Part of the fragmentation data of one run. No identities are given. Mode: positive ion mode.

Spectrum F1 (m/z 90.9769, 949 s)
mz 46.9879, height 100 | mz 47.0084, height 4

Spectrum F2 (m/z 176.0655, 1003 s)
mz 69.0434, height 37 | mz 117.0693, height 100

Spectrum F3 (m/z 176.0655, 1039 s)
mz 95.0353, height 100 | mz 100.1130, height 31 | mz 106.0623, height 16

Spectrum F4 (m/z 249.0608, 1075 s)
mz 57.0348, height 96 | mz 118.9960, height 78 | mz 249.0584, height 100

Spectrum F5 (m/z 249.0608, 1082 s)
mz 86.0587, height 26 | mz 100.1105, height 8 | mz 219.1851, height 21 | mz 249.0585, height 100

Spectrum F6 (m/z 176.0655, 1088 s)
mz 103.0372, height 12 | mz 107.0591, height 73 | mz 130.0484, height 100 | mz 130.0794, height 5 | mz 176.0644, height 14

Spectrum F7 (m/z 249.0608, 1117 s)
mz 117.9841, height 8 | mz 134.0933, height 5 | mz 191.0886, height 22 | mz 191.1451, height 1 | mz 249.0603, height 100

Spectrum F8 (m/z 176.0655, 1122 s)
mz 44.0493, height 100 | mz 119.0739, height 45 | mz 130.0639, height 27 | mz 132.0991, height 41

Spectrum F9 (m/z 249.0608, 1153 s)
mz 118.9948, height 14 | mz 161.0942, height 14 | mz 161.1425, height 1 | mz 249.0600, height 100

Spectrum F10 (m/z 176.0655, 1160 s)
mz 43.0542, height 100 | mz 102.0876, height 72 | mz 106.0718, height 63 | mz 161.1246, height 20 | mz 176.0625, height 6

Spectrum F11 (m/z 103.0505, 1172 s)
mz 43.0183, height 39 | mz 51.0239, height 15 | mz 57.0325, height 13 | mz 77.0383, height 100 | mz 103.0537, height 14

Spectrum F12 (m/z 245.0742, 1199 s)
mz 143.0323, height 15 | mz 227.1238, height 2 | mz 245.0733, height 100

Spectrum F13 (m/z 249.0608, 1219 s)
mz 117.9872, height 14 | mz 118.9909, height 1 | mz 249.0598, height 100

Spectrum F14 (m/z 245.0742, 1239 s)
mz 70.0652, height 29 | mz 136.1130, height 5 | mz 199.0843, height 2 | mz 203.1138, height 11 | mz 245.0753, height 100

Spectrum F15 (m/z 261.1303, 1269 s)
mz 43.0324, height 12 | mz 43.0543, height 8 | mz 203.0414, height 12 | mz 261.1278, height 100

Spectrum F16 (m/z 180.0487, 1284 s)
mz 110.0730, height 100 | mz 140.1047, height 35

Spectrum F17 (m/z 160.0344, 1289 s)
mz 60.0791, height 34 | mz 70.0654, height 37 | mz 72.0805, height 52 | mz 102.0522, height 100 | mz 132.0787, height 28

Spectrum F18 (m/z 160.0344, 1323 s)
mz 70.0655, height 96 | mz 105.0718, height 70 | mz 118.0742, height 100

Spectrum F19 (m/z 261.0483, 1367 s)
mz 138.1089, height 100 | mz 138.1615, height 6 | mz 203.0393, height 27 | mz 229.0846, height 85

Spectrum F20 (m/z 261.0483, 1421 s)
mz 202.0649, height 98 | mz 218.1288, height 100

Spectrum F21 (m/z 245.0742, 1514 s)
mz 70.0635, height 12 | mz 125.0297, height 8 | mz 182.1573, height 4 | mz 202.0695, height 3 | mz 245.0717, height 100

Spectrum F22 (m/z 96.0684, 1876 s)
mz 54.0334, height 11 | mz 55.0432, height 4 | mz 81.0448, height 100 | mz 96.0688, height 16

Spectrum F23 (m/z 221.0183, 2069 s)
mz 45.0338, height 91 | mz 56.0499, height 65 | mz 69.0713, height 3 | mz 146.9847, height 29 | mz 221.0200, height 100

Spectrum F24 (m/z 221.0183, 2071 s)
mz 45.0341, height 50 | mz 77.0376, height 12 | mz 110.0683, height 21 | mz 221.0174, height 100

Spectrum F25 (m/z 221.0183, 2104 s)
mz 71.0493, height 100 | mz 71.0916, height 4 | mz 146.9826, height 34 | mz 221.0162, height 92

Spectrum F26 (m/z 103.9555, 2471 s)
mz 41.0835, height 17 | mz 56.1788, height 10 | mz 58.0662, height 100 | mz 60.0812, height 96 | mz 60.1161, height 4

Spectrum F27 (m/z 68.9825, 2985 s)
mz 41.0384, height 75 | mz 42.0338, height 100

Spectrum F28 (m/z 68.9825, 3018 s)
mz 42.0334, height 100 | mz 42.0559, height 8 | mz 42.0662, height 3 | mz 46.3097, height 15

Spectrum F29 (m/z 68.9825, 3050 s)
mz 42.0340, height 100 | mz 61.5784, height 30 | mz 61.5865, height 10

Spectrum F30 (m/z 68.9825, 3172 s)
mz 41.0384, height 31 | mz 42.0343, height 100

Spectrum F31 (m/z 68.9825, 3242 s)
mz 41.0401, height 45 | mz 42.0352, height 100

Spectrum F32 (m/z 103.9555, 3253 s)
mz 60.0818, height 100 | mz 60.1107, height 4 | mz 72.0808, height 54 | mz 77.0111, height 28

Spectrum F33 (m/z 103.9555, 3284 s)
mz 60.0809, height 100 | mz 60.1151, height 5 | mz 60.1285, height 2 | mz 78.2043, height 15

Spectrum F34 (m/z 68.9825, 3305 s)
mz 41.0379, height 8 | mz 42.0339, height 100 | mz 54.1206, height 10

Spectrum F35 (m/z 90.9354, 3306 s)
mz 62.9287, height 97 | mz 62.9479, height 17 | mz 65.0378, height 100 | mz 72.0790, height 9

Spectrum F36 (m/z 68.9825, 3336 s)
mz 41.0392, height 41 | mz 42.0344, height 100

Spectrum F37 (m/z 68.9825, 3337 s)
mz 42.0344, height 100

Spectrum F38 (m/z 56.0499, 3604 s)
mz 40.0198, height 2 | mz 41.0266, height 100 | mz 54.0341, height 13 | mz 56.0498, height 70

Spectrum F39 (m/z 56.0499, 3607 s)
mz 40.0180, height 11 | mz 41.0266, height 100 | mz 54.0346, height 3 | mz 56.0498, height 42

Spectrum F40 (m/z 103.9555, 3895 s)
mz 58.0657, height 10 | mz 60.0806, height 100 | mz 60.1081, height 4

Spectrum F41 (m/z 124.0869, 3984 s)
mz 42.0338, height 39 | mz 83.0606, height 100 | mz 124.0888, height 62

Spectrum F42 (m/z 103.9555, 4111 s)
mz 45.0333, height 100 | mz 59.0706, height 4 | mz 60.0811, height 67 | mz 72.0810, height 34

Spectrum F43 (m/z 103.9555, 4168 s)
mz 44.0496, height 31 | mz 45.0333, height 100 | mz 45.0639, height 2 | mz 75.9433, height 38

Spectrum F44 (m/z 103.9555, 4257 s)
mz 52.0306, height 83 | mz 58.0662, height 100 | mz 60.0804, height 64

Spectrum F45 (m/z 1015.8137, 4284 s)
mz 72.0810, height 58 | mz 84.0429, height 45 | mz 86.0962, height 97 | mz 120.0647, height 29 | mz 120.0791, height 47 | mz 136.0753, height 42 | mz 147.0762, height 57 | mz 248.1234, height 57 | mz 270.1447, height 43 | mz 288.1551, height 99 | mz 416.2122, height 100 | mz 556.2672, height 34 | mz 574.2745, height 36 | mz 1014.1907, height 32

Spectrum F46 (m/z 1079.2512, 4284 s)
mz 72.0808, height 62 | mz 101.0700, height 32 | mz 120.0805, height 50 | mz 147.0749, height 52 | mz 248.1214, height 42 | mz 288.1560, height 100 | mz 289.1543, height 35 | mz 416.2112, height 93 | mz 574.2808, height 30 | mz 702.3430, height 55 | mz 1072.0626, height 29 | mz 1076.7417, height 30 | mz 1077.4437, height 36 | mz 1077.7279, height 31

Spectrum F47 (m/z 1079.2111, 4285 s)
mz 70.0641, height 34 | mz 86.0957, height 46 | mz 120.0651, height 52 | mz 120.0777, height 48 | mz 147.0757, height 30 | mz 248.1244, height 50 | mz 288.1556, height 100 | mz 289.1544, height 31 | mz 398.1989, height 27 | mz 416.2136, height 63 | mz 417.2108, height 32 | mz 556.2719, height 29 | mz 574.2831, height 27 | mz 702.3389, height 39

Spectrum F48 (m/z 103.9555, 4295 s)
mz 45.0316, height 41 | mz 60.0801, height 63 | mz 78.0470, height 100

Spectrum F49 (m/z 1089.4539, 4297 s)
mz 70.0644, height 57 | mz 72.0801, height 31 | mz 86.0958, height 64 | mz 120.0802, height 100 | mz 136.0720, height 50 | mz 147.0753, height 38 | mz 148.0789, height 39 | mz 248.1236, height 37 | mz 288.1536, height 74 | mz 416.2150, height 61 | mz 417.2153, height 60 | mz 703.3449, height 30 | mz 1086.7288, height 42 | mz 1087.2301, height 30

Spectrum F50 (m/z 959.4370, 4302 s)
mz 86.0957, height 56 | mz 87.0986, height 36 | mz 102.0552, height 38 | mz 136.0760, height 38 | mz 147.0761, height 60 | mz 288.1558, height 100 | mz 416.2114, height 76 | mz 930.9503, height 34 | mz 953.9514, height 34

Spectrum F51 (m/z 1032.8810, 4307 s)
mz 72.0799, height 32 | mz 130.0488, height 30 | mz 147.0753, height 65 | mz 248.1265, height 65 | mz 416.2112, height 100 | mz 702.3315, height 30 | mz 1005.0822, height 29 | mz 1029.6614, height 29

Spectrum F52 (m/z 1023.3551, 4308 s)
mz 86.0966, height 59 | mz 120.0798, height 54 | mz 147.0749, height 89 | mz 248.1224, height 59 | mz 416.2136, height 100 | mz 684.3298, height 41 | mz 702.3422, height 53 | mz 900.8933, height 30

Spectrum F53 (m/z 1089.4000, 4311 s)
mz 72.0816, height 100 | mz 86.0969, height 73 | mz 416.2164, height 96 | mz 544.2577, height 79 | mz 1071.0157, height 68 | mz 1080.4246, height 69 | mz 1082.4709, height 69 | mz 1082.6587, height 71 | mz 1087.0149, height 68 | mz 1087.5563, height 70

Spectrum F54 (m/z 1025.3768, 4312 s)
mz 86.0961, height 100 | mz 101.0706, height 45 | mz 136.0737, height 36 | mz 147.0778, height 77 | mz 248.1191, height 41 | mz 605.9790, height 33 | mz 684.3257, height 38 | mz 702.3466, height 47 | mz 896.2822, height 33 | mz 998.8210, height 33 | mz 1020.1883, height 33 | mz 1023.8564, height 33

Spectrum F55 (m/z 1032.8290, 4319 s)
mz 86.0965, height 50 | mz 101.0701, height 49 | mz 136.0742, height 61 | mz 147.0739, height 77 | mz 398.2029, height 42 | mz 416.2129, height 100 | mz 702.3419, height 53 | mz 729.3862, height 36 | mz 998.9398, height 37 | mz 1030.6305, height 39

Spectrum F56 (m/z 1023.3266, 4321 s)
mz 74.0608, height 37 | mz 86.0962, height 68 | mz 120.0796, height 43 | mz 147.0750, height 100 | mz 230.1105, height 58 | mz 248.1233, height 85 | mz 416.2126, height 75 | mz 702.3414, height 64 | mz 1014.8016, height 35 | mz 1019.2968, height 35

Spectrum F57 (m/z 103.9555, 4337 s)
mz 45.0340, height 57 | mz 58.3969, height 2 | mz 60.0811, height 100 | mz 60.1053, height 2 | mz 63.6474, height 7

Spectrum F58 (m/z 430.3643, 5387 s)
mz 45.0456, height 100 | mz 46.0647, height 16 | mz 124.0837, height 7

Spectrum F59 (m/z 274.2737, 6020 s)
mz 43.0536, height 12 | mz 70.0643, height 8 | mz 85.1010, height 15 | mz 88.0734, height 7 | mz 104.0684, height 17 | mz 106.0848, height 19 | mz 274.2709, height 100

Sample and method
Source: Homo sapiens
Instrument: 6545 Q-TOF LC/MS
Dose: 15 uL injection
Title: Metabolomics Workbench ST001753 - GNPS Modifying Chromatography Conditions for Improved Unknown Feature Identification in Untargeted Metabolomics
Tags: GNPS
